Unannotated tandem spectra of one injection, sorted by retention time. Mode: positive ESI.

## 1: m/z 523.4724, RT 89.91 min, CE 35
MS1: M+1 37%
183.9744 -> 69
210.9590 -> 221
239.1357 -> 280
337.1676 -> 81
410.8284 -> 65
435.2402 -> 50
461.4054 -> 46
488.4255 -> 42
504.8101 -> 146
505.4125 -> 999

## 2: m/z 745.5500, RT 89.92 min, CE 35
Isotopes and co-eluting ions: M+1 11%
602.5410 -> 199
603.7020 -> 273
604.6755 -> 999

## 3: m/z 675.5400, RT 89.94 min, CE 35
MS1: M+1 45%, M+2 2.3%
224.2196 -> 93
364.9555 -> 69
493.1333 -> 66
534.5400 -> 100
547.5533 -> 63
589.6141 -> 142
613.2595 -> 142
656.5395 -> 72
657.5319 -> 999
658.3780 -> 249

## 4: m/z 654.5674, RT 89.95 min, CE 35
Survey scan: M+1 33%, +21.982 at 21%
355.2709 -> 661
356.4155 -> 462
382.3185 -> 130
383.4641 -> 114
409.3189 -> 226
410.4842 -> 372
549.7538 -> 370
550.5629 -> 999
637.7167 -> 77
638.4955 -> 215

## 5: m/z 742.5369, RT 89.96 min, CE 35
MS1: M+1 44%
601.5258 -> 999

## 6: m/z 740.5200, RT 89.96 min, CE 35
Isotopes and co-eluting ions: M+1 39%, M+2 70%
599.4865 -> 999

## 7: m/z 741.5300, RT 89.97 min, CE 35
599.8742 -> 280
600.6597 -> 999

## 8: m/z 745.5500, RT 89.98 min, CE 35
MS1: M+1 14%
602.0386 -> 62
602.7758 -> 232
603.7244 -> 376
604.5755 -> 999
700.8201 -> 30

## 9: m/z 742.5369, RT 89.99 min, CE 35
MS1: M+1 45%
601.5270 -> 999

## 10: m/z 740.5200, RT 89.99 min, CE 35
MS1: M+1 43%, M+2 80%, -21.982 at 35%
599.5321 -> 999

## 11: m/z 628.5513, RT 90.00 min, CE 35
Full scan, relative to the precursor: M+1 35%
327.3191 -> 46
355.3278 -> 823
383.3824 -> 596
523.5673 -> 999
611.1102 -> 89

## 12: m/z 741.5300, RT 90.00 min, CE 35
599.4772 -> 126
600.5063 -> 999

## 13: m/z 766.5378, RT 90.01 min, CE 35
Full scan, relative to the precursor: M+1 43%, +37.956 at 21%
227.2154 -> 25
342.3892 -> 135
603.0682 -> 23
619.9660 -> 48
625.7646 -> 353
626.5416 -> 999
689.6777 -> 41
711.4464 -> 40
724.8276 -> 76
748.7167 -> 55

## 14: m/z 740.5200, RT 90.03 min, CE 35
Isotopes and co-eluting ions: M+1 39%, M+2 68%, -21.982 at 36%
599.5793 -> 999

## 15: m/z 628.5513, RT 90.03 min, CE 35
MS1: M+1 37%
327.3180 -> 38
355.3733 -> 626
383.3536 -> 464
411.4583 -> 45
523.4711 -> 999
611.2808 -> 174

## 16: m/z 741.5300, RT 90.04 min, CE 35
599.6690 -> 237
600.6420 -> 999

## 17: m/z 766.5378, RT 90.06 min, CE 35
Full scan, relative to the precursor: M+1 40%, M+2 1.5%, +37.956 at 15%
331.0329 -> 25
341.3055 -> 121
482.4258 -> 62
558.7061 -> 33
600.2116 -> 29
625.5861 -> 999
667.5837 -> 31
722.5049 -> 58
723.5770 -> 159
759.9830 -> 36

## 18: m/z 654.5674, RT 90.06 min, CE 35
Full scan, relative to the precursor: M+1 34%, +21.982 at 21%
353.2570 -> 24
355.2921 -> 890
381.3795 -> 140
383.4186 -> 161
409.3787 -> 380
411.5036 -> 22
521.5795 -> 31
549.5407 -> 999
636.1480 -> 23
637.4743 -> 195

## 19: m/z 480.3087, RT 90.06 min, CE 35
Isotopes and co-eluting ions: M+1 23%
339.3910 -> 486
419.1819 -> 62
462.2270 -> 999

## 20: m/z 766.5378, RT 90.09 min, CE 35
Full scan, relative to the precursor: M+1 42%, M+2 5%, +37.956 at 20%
341.3654 -> 32
435.4869 -> 29
565.2328 -> 49
624.5074 -> 93
625.6064 -> 999
662.3359 -> 24
692.6906 -> 56
722.3965 -> 289
723.5725 -> 260
748.6794 -> 22

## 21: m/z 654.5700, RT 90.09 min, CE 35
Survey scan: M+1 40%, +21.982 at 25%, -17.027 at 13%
355.3034 -> 813
381.3952 -> 173
383.2684 -> 89
408.7243 -> 24
409.3711 -> 308
521.4506 -> 41
549.5878 -> 999
636.7679 -> 92
637.4641 -> 115

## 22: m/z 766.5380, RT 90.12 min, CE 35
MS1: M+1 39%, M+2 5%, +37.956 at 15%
625.5931 -> 999
722.5860 -> 48
723.4673 -> 76

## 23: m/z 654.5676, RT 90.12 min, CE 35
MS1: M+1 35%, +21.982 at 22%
353.3516 -> 24
355.3555 -> 865
381.3151 -> 135
383.3698 -> 155
409.4477 -> 455
521.4850 -> 23
549.5560 -> 999
636.9228 -> 81
637.5867 -> 134

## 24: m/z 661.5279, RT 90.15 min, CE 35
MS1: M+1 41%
334.9822 -> 83
405.2165 -> 80
431.5309 -> 52
433.1986 -> 81
497.3676 -> 59
545.8781 -> 59
572.5067 -> 151
625.8649 -> 222
643.5776 -> 999
645.6602 -> 137

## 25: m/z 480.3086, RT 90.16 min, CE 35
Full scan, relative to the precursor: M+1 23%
339.3154 -> 437
419.1527 -> 83
462.2776 -> 999

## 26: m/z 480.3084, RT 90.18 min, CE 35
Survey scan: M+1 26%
339.3722 -> 515
419.1423 -> 61
462.2963 -> 999

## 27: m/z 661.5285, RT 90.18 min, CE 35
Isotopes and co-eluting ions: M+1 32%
383.2464 -> 142
460.5468 -> 140
496.5084 -> 140
513.5084 -> 162
520.6918 -> 254
549.7159 -> 184
584.1191 -> 147
609.0613 -> 129
616.0247 -> 159
643.5870 -> 999

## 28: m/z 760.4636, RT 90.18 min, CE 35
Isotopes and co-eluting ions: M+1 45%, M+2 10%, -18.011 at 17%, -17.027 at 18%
222.9349 -> 48
264.7593 -> 49
321.2684 -> 56
373.3264 -> 64
417.0865 -> 72
619.3882 -> 196
639.2392 -> 108
655.3755 -> 136
699.4977 -> 148
743.3339 -> 999

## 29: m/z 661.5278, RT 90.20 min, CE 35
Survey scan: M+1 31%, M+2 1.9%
184.1491 -> 217
495.5447 -> 106
515.5696 -> 197
518.7625 -> 115
529.5202 -> 148
545.4990 -> 142
550.0582 -> 135
551.6899 -> 152
572.3337 -> 129
643.5519 -> 999

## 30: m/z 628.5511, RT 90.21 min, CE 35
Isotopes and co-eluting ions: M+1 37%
328.3544 -> 35
355.2988 -> 514
356.3315 -> 444
360.1758 -> 29
383.3019 -> 261
384.3948 -> 348
523.5407 -> 314
524.6246 -> 999
557.3076 -> 25
612.2440 -> 396

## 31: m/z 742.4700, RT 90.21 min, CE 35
601.4932 -> 999

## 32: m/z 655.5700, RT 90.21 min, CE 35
355.3146 -> 612
356.2934 -> 645
381.1759 -> 97
383.3598 -> 101
409.3789 -> 213
410.3522 -> 262
549.5786 -> 245
550.5546 -> 999
637.3796 -> 87
638.3415 -> 178

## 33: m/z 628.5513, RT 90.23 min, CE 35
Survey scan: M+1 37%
327.2982 -> 70
355.3452 -> 633
356.3429 -> 482
383.2941 -> 456
384.3808 -> 437
411.3995 -> 23
508.3288 -> 59
523.5246 -> 588
524.6226 -> 999
612.2410 -> 476

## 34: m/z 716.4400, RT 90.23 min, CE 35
575.5071 -> 999
699.3333 -> 59

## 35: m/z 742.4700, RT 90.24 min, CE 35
601.0681 -> 197
601.6697 -> 999

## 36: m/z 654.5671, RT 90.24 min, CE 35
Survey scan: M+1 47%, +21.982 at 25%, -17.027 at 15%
355.2634 -> 546
356.4010 -> 380
381.4387 -> 113
384.3784 -> 96
409.3526 -> 162
410.3394 -> 285
549.4711 -> 229
550.4831 -> 999
637.8390 -> 87
638.6436 -> 140

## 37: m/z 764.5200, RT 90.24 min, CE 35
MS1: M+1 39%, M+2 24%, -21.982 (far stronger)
378.1876 -> 39
463.0739 -> 22
623.6561 -> 858
636.5150 -> 22
641.8804 -> 32
694.3784 -> 27
721.4147 -> 999
722.0621 -> 59
746.5551 -> 92

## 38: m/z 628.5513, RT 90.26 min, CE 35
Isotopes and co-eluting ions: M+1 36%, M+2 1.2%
355.3239 -> 875
356.3054 -> 562
383.3332 -> 569
384.3730 -> 376
403.1932 -> 32
411.4684 -> 40
508.3476 -> 30
523.4806 -> 635
524.6143 -> 999
612.3419 -> 434

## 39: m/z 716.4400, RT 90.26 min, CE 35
575.4970 -> 999
699.2541 -> 69

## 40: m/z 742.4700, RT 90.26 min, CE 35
601.4958 -> 999

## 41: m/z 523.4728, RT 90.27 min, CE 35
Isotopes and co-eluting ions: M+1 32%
184.0833 -> 166
211.0919 -> 563
239.1253 -> 582
267.0828 -> 122
338.3460 -> 218
386.2338 -> 110
501.7689 -> 97
505.4802 -> 999
506.3785 -> 109
514.2288 -> 143

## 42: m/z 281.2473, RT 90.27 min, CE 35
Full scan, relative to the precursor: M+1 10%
124.9155 -> 34
138.9477 -> 29
183.1292 -> 35
185.0007 -> 43
196.9488 -> 36
198.9082 -> 27
206.9828 -> 27
225.1911 -> 37
263.2578 -> 999
265.0115 -> 22

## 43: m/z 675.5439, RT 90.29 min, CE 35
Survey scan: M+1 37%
304.1489 -> 66
345.2190 -> 57
369.8824 -> 45
373.1035 -> 67
391.2617 -> 44
397.9704 -> 82
587.5945 -> 62
598.2172 -> 135
657.5092 -> 999
658.3862 -> 122

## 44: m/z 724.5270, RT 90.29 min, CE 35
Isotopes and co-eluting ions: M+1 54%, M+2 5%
361.3018 -> 149
364.2856 -> 999
539.2642 -> 22
706.5446 -> 132

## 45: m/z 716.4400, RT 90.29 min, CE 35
575.4775 -> 999
699.2335 -> 69

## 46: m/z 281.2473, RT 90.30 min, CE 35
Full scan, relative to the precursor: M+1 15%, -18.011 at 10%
139.1825 -> 38
157.1159 -> 35
169.0956 -> 26
175.0905 -> 36
182.9973 -> 52
199.1284 -> 59
221.2028 -> 77
224.9859 -> 26
239.2524 -> 77
263.1396 -> 999

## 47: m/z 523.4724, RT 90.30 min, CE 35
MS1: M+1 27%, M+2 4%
183.9984 -> 194
211.1839 -> 441
239.0281 -> 652
385.3776 -> 188
386.3699 -> 154
430.1436 -> 194
435.3255 -> 332
468.1846 -> 242
505.2690 -> 999
506.3315 -> 108

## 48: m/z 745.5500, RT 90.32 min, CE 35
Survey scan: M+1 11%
601.9207 -> 62
602.5919 -> 160
603.5131 -> 207
604.6003 -> 999
626.7902 -> 25
728.4050 -> 23

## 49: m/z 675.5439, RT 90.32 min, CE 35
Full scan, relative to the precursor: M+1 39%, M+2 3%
237.1919 -> 42
339.1362 -> 128
447.3521 -> 125
562.2924 -> 61
577.7151 -> 59
589.0693 -> 30
644.2501 -> 82
657.5542 -> 999
658.2308 -> 659
669.5761 -> 182

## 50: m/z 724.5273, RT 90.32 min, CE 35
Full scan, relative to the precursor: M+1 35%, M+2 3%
287.2336 -> 35
361.2446 -> 227
364.3505 -> 999
621.2738 -> 32
706.5164 -> 210

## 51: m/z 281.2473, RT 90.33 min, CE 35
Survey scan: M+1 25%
165.2090 -> 48
166.9014 -> 34
184.9033 -> 37
197.0443 -> 40
211.1278 -> 37
221.2446 -> 68
225.2675 -> 51
239.2603 -> 33
245.2505 -> 154
263.1909 -> 999

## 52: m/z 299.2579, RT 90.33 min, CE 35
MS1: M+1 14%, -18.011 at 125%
155.0284 -> 34
171.0606 -> 49
178.8536 -> 37
185.1982 -> 33
197.0708 -> 51
199.1148 -> 41
211.0660 -> 46
225.0385 -> 41
263.2632 -> 611
281.1685 -> 999

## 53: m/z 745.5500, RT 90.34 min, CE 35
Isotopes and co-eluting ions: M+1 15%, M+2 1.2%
601.7304 -> 28
602.6096 -> 205
603.6489 -> 251
604.5707 -> 999

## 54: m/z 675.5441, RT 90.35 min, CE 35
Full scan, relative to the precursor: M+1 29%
338.1300 -> 233
377.3573 -> 163
517.5828 -> 102
534.4489 -> 322
554.3201 -> 135
560.7662 -> 144
614.4863 -> 160
642.8270 -> 178
657.0532 -> 999
657.6839 -> 828

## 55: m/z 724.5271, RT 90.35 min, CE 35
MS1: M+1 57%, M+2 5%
266.2741 -> 122
361.3528 -> 199
364.2706 -> 999
599.3627 -> 27
705.5524 -> 32
706.4367 -> 129

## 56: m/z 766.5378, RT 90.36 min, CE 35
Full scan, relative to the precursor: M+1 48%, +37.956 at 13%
254.0746 -> 26
341.3249 -> 59
342.4229 -> 52
625.8538 -> 630
626.6143 -> 999
723.6490 -> 31

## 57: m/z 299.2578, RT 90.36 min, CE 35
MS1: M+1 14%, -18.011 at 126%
142.9770 -> 29
151.0499 -> 36
171.1734 -> 31
185.1100 -> 51
197.0740 -> 113
225.0719 -> 45
245.2597 -> 43
263.1934 -> 479
270.9932 -> 29
281.1898 -> 999

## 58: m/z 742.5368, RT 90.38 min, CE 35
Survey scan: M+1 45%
601.4973 -> 999

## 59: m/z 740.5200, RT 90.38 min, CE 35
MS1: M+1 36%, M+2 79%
599.5912 -> 999

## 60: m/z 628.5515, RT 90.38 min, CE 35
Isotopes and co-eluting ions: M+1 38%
327.2495 -> 67
355.3015 -> 771
383.3625 -> 457
411.3795 -> 29
507.3838 -> 27
523.4896 -> 999
611.1890 -> 306

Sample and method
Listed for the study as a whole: food metagenome, blank sample
Mass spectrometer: LTQ-FT (Thermo Fisher Scientific)
Sample: organism: food metagenome; food: Cheeses (processed)
Project: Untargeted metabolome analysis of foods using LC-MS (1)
